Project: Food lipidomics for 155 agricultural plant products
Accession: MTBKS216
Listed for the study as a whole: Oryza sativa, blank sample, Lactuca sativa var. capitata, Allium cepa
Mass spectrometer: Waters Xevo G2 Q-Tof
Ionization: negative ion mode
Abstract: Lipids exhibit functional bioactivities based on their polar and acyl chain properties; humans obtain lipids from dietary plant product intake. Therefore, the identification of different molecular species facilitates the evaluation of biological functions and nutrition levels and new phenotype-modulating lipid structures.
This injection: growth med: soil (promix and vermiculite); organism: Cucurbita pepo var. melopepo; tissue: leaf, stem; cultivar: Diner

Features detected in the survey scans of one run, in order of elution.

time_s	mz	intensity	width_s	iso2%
824	230.9819	2.2e2	1	-
824	187.8612	2.1e2	3	-
824	299.0020	2.1e2	2	-
824	274.7483	2.2e2	2	-
824	203.9371	5.6e2	3	-
824	162.8405	4.2e2	9	-
825	106.0419	3.6e2	2	-
825	168.9085	3.2e2	3	-
825	160.8459	2.7e2	3	-
825	166.9115	4.1e2	5	-
825	206.9710	2.3e2	3	-
825	210.9494	7.1e2	4	-
826	178.9755	3.0e2	1	-
826	341.0555	3.0e2	2	-
826	137.0108	2.7e2	1	-
826	669.4497	4.3e2	4	-
826	295.0498	3.1e2	2	-
826	123.0578	2.2e2	1	-
826	187.8596	3.2e2	2	-
826	221.8416	2.4e2	2	-
827	142.8768	2.8e2	2	-
827	184.9205	2.2e2	5	-
827	134.0372	2.0e2	2	-
827	693.4537	2.3e2	3	-
828	141.8686	3.3e2	3	-
828	230.7684	4.7e2	1	-
828	276.7440	4.2e2	5	-
828	195.8138	2.6e2	4	-
828	278.7445	2.6e2	1	-
828	141.8975	2.0e2	3	-
828	182.9196	7.4e2	2	-
828	210.9495	5.1e2	2	-
828	691.4332	2.1e2	4	-
829	234.7630	3.4e2	2	-
829	219.8508	3.3e2	2	-
829	256.9573	2.8e2	3	-
830	228.9801	3.3e2	5	-
830	197.8085	2.4e2	4	-
830	341.0515	3.2e2	3	-
830	174.9605	2.0e2	1	-
831	166.9099	3.0e2	4	-
831	210.9522	6.6e2	2	-
831	137.0118	3.9e2	3	-
831	252.9941	3.7e2	2	-
831	230.7670	3.2e2	3	-
832	134.8633	8.3e2	3	-
832	219.8422	4.9e2	2	-
832	669.4453	3.8e2	2	-
832	187.8618	3.2e2	1	-
832	178.9807	3.0e2	3	-
832	322.7211	5.1e2	5	-
832	205.9393	3.7e2	1	-
832	276.7379	3.0e2	3	-
832	230.7693	2.5e2	2	-
833	278.7410	4.1e2	3	-
833	180.8426	8.1e2	7	-
833	219.8468	4.3e2	2	-
834	274.7417	4.5e2	3	-
834	206.9716	2.0e2	3	-
834	232.7630	4.5e2	2	-
834	144.8816	3.2e2	4	-
835	234.7601	4.8e2	2	-
835	295.0395	2.4e2	2	-
835	189.8590	2.0e2	2	-
835	276.7441	4.1e2	2	-
835	142.8823	3.0e2	2	-
835	322.7133	3.1e2	2	-
835	203.9407	2.9e2	4	-
836	136.8639	4.8e2	2	-
836	253.0007	2.5e2	2	-
836	232.7684	4.0e2	1	-
836	221.8399	3.0e2	2	-
836	184.9206	2.8e2	2	-
836	160.8438	4.3e2	2	-
837	320.7227	3.8e2	3	-
837	106.0372	2.8e2	2	-
837	256.9543	2.5e2	1	-
837	341.0502	3.0e2	1	-
838	106.0429	3.4e2	3	-
838	252.9942	2.3e2	1	-
838	146.9392	2.4e2	1	-
839	134.8600	3.5e2	2	-
839	669.4416	4.6e2	1	-
839	195.8092	2.4e2	2	-
839	136.8638	3.9e2	4	-
839	162.8452	2.2e2	2	-
840	182.9220	8.2e2	4	-
840	136.8596	3.5e2	2	-
840	276.7442	2.6e2	1	-
840	210.8985	1.9e2	1	-
840	221.8411	3.0e2	2	-
840	166.9098	2.8e2	3	-
840	123.0562	2.8e2	2	-
841	180.8384	6.9e2	3	-
841	322.7118	4.5e2	4	-
841	143.8648	4.4e2	2	-
841	137.0104	3.8e2	1	-
841	134.0378	2.1e2	2	-
841	280.7429	2.0e2	2	-
842	280.7376	4.0e2	1	-
842	219.8448	3.7e2	1	-
842	144.8816	2.3e2	4	-
842	162.8407	2.9e2	2	-
842	252.9936	2.6e2	3	-
842	174.9564	2.6e2	2	-
843	184.9234	3.4e2	1	-
843	206.9742	2.8e2	1	-
843	276.7388	4.3e2	4	-
843	136.8620	3.0e2	5	-
843	189.8611	2.8e2	8	-
843	178.9791	3.0e2	1	-
844	324.7139	4.1e2	2	-
844	197.8110	3.8e2	3	-
844	168.9065	2.5e2	1	-
844	278.7407	3.6e2	2	-
844	256.9589	2.6e2	1	-
845	219.8517	3.2e2	3	-
845	320.7175	2.4e2	2	-
845	106.0417	2.1e2	1	-
846	219.8459	5.9e2	3	-
846	230.7647	3.6e2	1	-
846	187.8641	2.3e2	2	-
847	322.7217	2.9e2	3	-
847	341.0512	3.8e2	3	-
848	252.9972	2.7e2	2	-
848	178.9817	2.7e2	2	-
848	184.9166	2.1e2	2	-
849	109.0405	6.9e2	9	-
849	180.8398	6.7e2	3	-
849	206.9731	4.8e2	3	-
849	137.0081	2.9e2	3	-
849	234.7594	2.2e2	2	-
849	199.8066	2.1e2	4	-
849	162.9839	2.4e2	2	-
849	141.8713	2.9e2	2	-
849	106.0426	3.9e2	4	-
850	141.8660	2.4e2	3	-
850	182.9185	6.2e2	3	-
850	276.7341	3.2e2	3	-
850	166.9056	3.4e2	1	-
850	136.8637	3.3e2	3	-
850	322.7194	2.7e2	1	-
851	160.8423	3.3e2	6	-
851	324.7159	2.7e2	2	-
851	299.0046	2.3e2	2	-
851	132.8714	4.5e2	1	-
851	144.8832	2.1e2	4	-
851	178.9822	3.4e2	3	-
851	221.8413	2.3e2	2	-
851	320.7134	6.8e2	2	-
851	166.9098	2.8e2	5	-
851	230.7680	2.4e2	2	-
852	276.7414	5.6e2	1	-
852	182.9235	5.6e2	2	-
852	691.4396	3.2e2	1	-
852	693.4483	2.0e2	3	-
852	132.8677	7.8e2	14	-
852	187.8591	3.8e2	2	-
852	322.7151	3.0e2	2	-
852	142.8869	2.2e2	4	-
852	137.0118	2.2e2	3	-
852	168.9068	2.0e2	2	-
852	203.9399	3.3e2	1	-
852	341.0489	2.4e2	3	-
853	142.8815	2.2e2	2	-
853	180.9228	8.0e2	4	-
853	234.7656	3.0e2	3	-
854	178.9787	3.0e2	2	-
854	136.8601	4.3e2	1	-
854	182.8351	2.6e2	1	-
854	160.8445	2.2e2	2	-
854	144.8814	2.6e2	2	-
854	210.9556	6.9e2	1	-
854	197.8121	2.1e2	2	-
855	136.8651	3.8e2	2	-
855	221.8452	3.6e2	3	-
855	230.9775	2.5e2	2	-
855	182.9242	6.8e2	2	-
855	232.7605	5.6e2	2	-
855	278.7406	2.8e2	2	-
856	322.7162	4.2e2	2	-
856	669.4653	3.5e2	4	-
856	195.8122	3.0e2	2	-
857	219.8479	3.1e2	2	-
857	106.0396	2.4e2	1	-
857	178.9775	4.8e2	1	-
857	693.4450	4.6e2	2	-
857	137.0082	2.7e2	3	-
857	252.9989	2.2e2	2	-
857	256.9610	2.2e2	2	-
858	324.7140	2.2e2	1	-
858	320.7222	2.5e2	3	-
858	174.9580	3.0e2	2	-
859	278.7425	3.3e2	3	-
859	298.9996	2.9e2	2	-
859	669.4542	2.2e2	2	-
859	160.8470	3.3e2	1	-
860	136.8628	7.2e2	2	-
860	324.7176	2.3e2	3	-
860	168.9042	2.0e2	2	-
860	144.8806	3.8e2	2	-
860	184.9182	2.4e2	2	-
861	299.0033	2.0e2	2	-
861	203.9398	2.6e2	1	-
861	669.4540	2.9e2	3	-
861	123.0541	2.3e2	3	-
861	205.9349	2.1e2	1	-
861	189.8567	5.2e2	1	-
861	162.8407	3.7e2	6	-
862	341.0533	2.8e2	2	-
862	182.9567	2.4e2	1	-
862	187.8559	5.0e2	2	-
862	278.7477	1.9e2	3	-
862	232.7623	4.9e2	2	-
862	137.0108	2.4e2	1	-
862	142.8832	2.0e2	3	-
863	324.7084	2.9e2	2	-
863	322.7178	3.6e2	5	-
863	106.0413	2.4e2	1	-
863	276.7451	3.0e2	3	-
864	234.7627	2.1e2	3	-
864	669.4617	2.8e2	2	-
864	691.4346	2.5e2	1	-
865	162.8412	2.9e2	2	-
865	278.7415	4.2e2	2	-
865	124.0479	3.0e2	1	-
866	187.8629	4.0e2	1	-
866	195.8083	2.2e2	3	-
866	221.8434	4.0e2	4	-
866	206.9723	3.1e2	2	-
866	276.7379	3.1e2	2	-
867	669.4470	4.6e2	2	-
867	322.7182	3.0e2	2	-
868	230.7687	2.1e2	2	-
868	320.7179	3.1e2	7	-
868	106.0403	2.4e2	2	-
869	280.7361	4.3e2	2	-
869	197.8069	4.0e2	2	-
